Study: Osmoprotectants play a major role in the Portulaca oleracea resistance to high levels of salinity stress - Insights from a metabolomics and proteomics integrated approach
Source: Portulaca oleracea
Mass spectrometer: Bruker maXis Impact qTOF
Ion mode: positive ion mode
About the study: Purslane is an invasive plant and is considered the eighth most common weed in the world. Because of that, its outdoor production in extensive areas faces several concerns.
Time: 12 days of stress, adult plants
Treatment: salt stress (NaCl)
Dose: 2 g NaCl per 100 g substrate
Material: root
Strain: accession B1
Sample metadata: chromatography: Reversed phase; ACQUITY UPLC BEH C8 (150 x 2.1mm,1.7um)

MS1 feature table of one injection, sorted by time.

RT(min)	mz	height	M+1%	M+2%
16.42	816.9	8.6e2	-	-
16.44	441.3	9.1e2	-	-
16.45	663.5	1.7e3	-	-
16.46	369.3	1.2e3	-	-
16.46	780.6	9.2e2	-	-
16.47	920.7	2.1e3	-	-
16.47	482.4	1.1e3	-	-
16.47	874.8	9.1e2	-	-
16.47	720.5	8.2e2	-	-
16.47	301.1	1.0e3	-	-
16.47	715.6	9.9e2	-	-
16.48	681.5	9.0e2	-	-
16.48	801.7	8.2e2	-	-
16.49	457.3	2.1e3	-	-
16.49	903.7	1.8e3	64	-
16.49	751.5	9.5e2	-	-
16.49	861.8	8.3e2	-	-
16.49	526.4	8.2e2	-	-
16.50	409.4	1.3e3	-	-
16.50	739.5	8.7e2	-	-
16.50	758.2	8.6e2	-	-
16.51	471.8	1.8e3	-	-
16.51	720.2	1.0e3	-	-
16.52	378.9	1.2e3	-	-
16.52	531.9	1.1e3	-	-
16.52	294.9	2.2e3	-	-
16.52	758.9	9.9e2	-	-
16.52	563.6	9.7e2	-	-
16.53	293.2	1.2e3	-	-
16.53	801.7	1.0e3	-	-
16.53	664.5	9.0e2	-	-
16.55	817.7	1.1e3	-	-
16.56	327.2	1.2e3	-	-
16.56	827.7	1.1e3	72	-
16.56	780.6	9.8e2	-	-
16.56	896.6	8.1e2	-	-
16.57	823.8	1.8e3	52	-
16.57	409.4	1.2e3	-	-
16.57	715.6	1.2e3	66	-
16.57	606.6	1.1e3	-	-
